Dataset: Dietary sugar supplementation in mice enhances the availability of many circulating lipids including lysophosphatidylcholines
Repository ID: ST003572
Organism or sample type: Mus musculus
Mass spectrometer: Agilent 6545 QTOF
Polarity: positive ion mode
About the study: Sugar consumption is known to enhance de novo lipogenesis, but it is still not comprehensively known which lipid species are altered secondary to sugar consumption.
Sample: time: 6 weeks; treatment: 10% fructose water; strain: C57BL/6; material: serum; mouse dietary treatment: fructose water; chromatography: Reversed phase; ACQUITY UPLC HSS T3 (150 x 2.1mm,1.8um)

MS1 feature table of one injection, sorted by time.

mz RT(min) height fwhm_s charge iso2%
283.3 21.77 8.5e2 13 - -
701.5 21.78 2.0e3 6 1 -
696.6 21.79 1.4e3 6 1 -
767.7 21.80 1.9e3 6 1 -
780.7 21.80 1.4e3 6 1 -
367.3 21.82 5.1e2 6 - -
716.4 21.83 4.1e2 23 - -
734.6 21.84 1.4e3 11 1 -
669.5 21.85 7.9e2 10 - -
748.7 21.85 6.6e2 10 1 -
800.7 21.86 5.9e2 9 - -
685.6 21.87 4.7e2 7 - -
670.5 21.87 4.5e2 9 - -
674.6 21.87 4.2e2 4 - -
707.5 21.88 5.9e2 6 1 -
652.7 21.88 3.8e2 4 - -
695.6 21.89 7.3e2 8 - -
783.6 21.89 5.9e2 8 1 -
786.7 21.89 4.9e2 5 - -
772.7 21.90 9.1e2 6 1 -
748.6 21.90 4.4e2 10 - -
895.7 21.90 3.5e2 3 - -
736.6 21.91 2.1e3 9 1 -
686.6 21.97 4.2e2 8 - -
672.6 22.00 6.2e2 3 - -
727.5 22.03 9.7e2 10 1 -
911.3 22.05 4.4e2 4 - -
776.7 22.05 2.6e3 8 1 -
748.7 22.05 7.1e2 11 - -
933.3 22.06 1.6e3 5 1 -
1400.2 22.06 6.5e2 5 1 -
791.7 22.06 3.6e2 6 - -
303.2 22.07 8.2e2 6 - -
790.7 22.09 6.4e2 8 1 -
706.6 22.09 6.2e2 5 1 -
750.7 22.09 5.0e2 11 - -
383.3 22.10 1.9e3 6 1 -
672.6 22.10 1.6e3 3 1 -
778.7 22.10 5.1e2 8 - -
790.7 22.10 4.3e2 5 1 -
940.7 22.11 1.9e3 5 1 25
945.7 22.11 1.3e3 6 1 -
961.7 22.11 4.7e2 5 - -
1040.8 22.11 4.3e2 3 - -
1011.8 22.11 4.0e2 3 - -
749.7 22.11 3.5e2 9 - -
733.6 22.12 4.6e2 5 - -
798.7 22.13 2.0e3 6 1 22
733.6 22.14 1.2e3 6 - -
812.7 22.15 9.7e2 5 1 -
766.7 22.15 2.0e3 2 - -
367.3 22.16 1.5e3 15 1 -
990.8 22.16 7.5e2 5 1 -
752.7 22.16 6.8e2 3 - -
724.7 22.17 8.0e2 6 1 -
995.7 22.17 7.1e2 5 1 -
768.7 22.18 4.9e2 6 - -
701.5 22.19 1.2e3 7 1 -
738.7 22.19 4.8e2 6 1 -
780.7 22.20 1.0e3 6 1 -
716.4 22.20 3.6e2 24 - -
767.7 22.20 1.5e3 6 - -
788.7 22.20 4.0e2 5 1 -
752.7 22.21 1.1e3 3 - -
696.6 22.21 9.7e2 7 1 -
663.5 22.21 4.4e2 5 - -
284.3 22.21 3.8e2 8 - -
704.5 22.22 3.6e2 4 - -
484.4 22.23 4.4e2 24 - -
647.6 22.24 7.3e2 9 - -
703.5 22.25 5.8e2 8 - -
752.7 22.25 1.6e3 5 - -
754.7 22.25 3.7e2 4 - -
766.7 22.27 7.1e2 2 - -
753.7 22.28 8.1e2 8 - -
709.6 22.28 4.3e2 5 - -
758.6 22.29 7.1e2 6 - -
987.7 22.29 6.3e2 8 1 -
936.6 22.30 3.6e2 8 - -
679.6 22.30 2.4e3 5 1 16
822.7 22.30 6.0e2 4 1 -
623.5 22.30 4.6e2 3 - -
757.6 22.31 1.1e3 6 - -
1036.8 22.31 1.1e3 5 1 -
283.3 22.31 8.2e2 22 - -
733.6 22.31 5.5e2 6 - -
882.7 22.32 2.3e3 5 1 20
839.7 22.32 9.5e2 5 1 -
833.6 22.32 6.4e2 7 1 -
795.6 22.33 1.4e3 5 1 24
1016.8 22.34 7.0e2 5 1 -
1021.7 22.34 5.1e2 5 1 -
197.1 22.34 4.2e2 5 - -
986.8 22.34 3.6e2 6 - -
798.7 22.34 7.1e2 6 1 -
917.7 22.34 6.9e2 12 - -
745.6 22.34 4.4e2 6 - -
319.2 22.35 1.4e3 5 1 -
731.6 22.35 7.0e2 6 1 -
725.5 22.36 3.8e2 4 - -
916.7 22.37 1.1e3 11 - -
777.7 22.37 3.9e2 6 - -
890.7 22.39 6.7e2 6 - -
918.7 22.39 3.4e2 7 - -
921.7 22.41 9.3e2 11 1 -
663.5 22.43 3.5e2 2 - -
713.6 22.45 5.0e2 13 - -
1013.7 22.47 7.7e2 6 1 -
1062.9 22.48 8.8e2 5 1 -
1076.9 22.49 4.7e2 4 1 -
757.6 22.49 3.6e2 4 - -
1009.3 22.49 6.8e2 5 - -
1019.8 22.49 3.7e2 6 - -
623.5 22.49 3.4e2 4 - -
1007.3 22.50 8.7e2 5 1 -
736.7 22.50 5.0e2 5 - -
722.6 22.50 3.8e2 11 - -
980.3 22.51 1.8e3 5 1 -
687.6 22.52 1.9e3 6 - -
788.7 22.53 2.1e3 5 - -
709.6 22.53 2.0e3 7 1 -
277.2 22.53 1.3e3 7 1 -
707.6 22.53 8.3e2 7 1 -
948.7 22.54 2.5e3 8 1 -
1014.8 22.54 4.5e2 8 - -
735.6 22.54 4.2e2 3 - -
1012.8 22.54 1.5e3 9 1 -
1026.9 22.54 6.0e2 7 1 -
721.6 22.54 5.5e2 8 - -
893.7 22.55 7.4e2 2 - -
963.7 22.58 8.8e2 9 1 -
529.5 22.59 5.0e2 5 - -
892.7 22.59 2.1e3 15 - -
866.7 22.59 7.9e2 12 - -
689.6 22.60 7.4e2 15 1 -
913.7 22.60 3.6e2 7 - -
897.7 22.61 1.5e3 10 1 26
871.7 22.61 5.9e2 9 1 -
867.7 22.62 5.8e2 11 - -
754.7 22.62 3.6e2 2 - -
893.7 22.63 1.4e3 6 - -
788.7 22.63 3.5e2 3 - -
711.6 22.63 6.6e2 9 - -
962.8 22.64 7.8e2 15 1 -
384.3 22.65 6.0e2 5 - -
790.7 22.67 6.0e2 10 - -
383.3 22.68 1.5e3 6 - -
893.7 22.68 1.0e3 2 - -
776.7 22.68 9.5e2 11 - -
995.8 22.70 1.3e3 7 1 -
989.7 22.70 1.2e3 7 1 -
976.8 22.70 4.1e2 11 - -
1053.9 22.71 9.9e2 6 - -
777.7 22.72 6.6e2 13 - -
963.8 22.72 5.1e2 7 - -
991.7 22.73 4.6e2 7 - -
283.3 22.73 8.9e2 28 - -
752.7 22.74 1.6e3 2 - -
776.7 22.74 1.2e3 5 - -
1052.9 22.74 1.1e3 8 - -
988.8 22.75 2.7e3 7 1 28
1002.9 22.75 1.1e3 7 - -
940.7 22.75 5.8e2 6 - -
996.8 22.75 4.9e2 2 - -
778.7 22.75 4.1e2 7 - -
733.6 22.76 5.5e2 4 - -
1003.9 22.78 8.8e2 8 - -
939.7 22.78 8.4e2 8 - -
754.7 22.78 7.7e2 7 - -
766.7 22.78 2.1e3 6 1 18
764.7 22.78 4.1e2 7 1 -
687.6 22.79 7.6e2 7 1 -
297.2 22.79 5.2e2 5 - -
279.2 22.79 4.4e2 3 - -
440.4 22.79 4.2e2 14 - -
896.8 22.80 3.9e2 4 - -
735.6 22.81 5.2e2 12 - -
1015.8 22.82 1.9e3 3 1 -
283.3 22.83 9.0e2 3 - -
736.6 22.83 5.3e2 11 - -
801.7 22.84 4.7e2 9 - -
730.6 22.85 7.7e2 10 1 -
952.8 22.85 5.1e2 2 - -
704.5 22.85 4.8e2 116 - -
1059.3 22.86 3.6e2 2 - -
814.7 22.86 3.4e2 3 - -
924.7 22.87 9.3e2 5 - -
939.8 22.87 9.1e2 12 - -
1081.3 22.87 7.9e2 5 - -
1084.3 22.87 5.9e2 5 - -
952.8 22.87 5.7e2 2 - -
1054.3 22.88 1.7e3 5 1 -
1082.3 22.88 1.0e3 5 1 -
800.7 22.88 7.3e2 7 - -
1052.9 22.88 5.8e2 5 1 -
936.6 22.88 3.8e2 14 - -
1078.9 22.88 1.1e3 5 1 -
842.7 22.88 9.2e2 15 1 -
1041.9 22.88 3.9e2 6 - -
1028.9 22.90 1.7e3 8 1 -
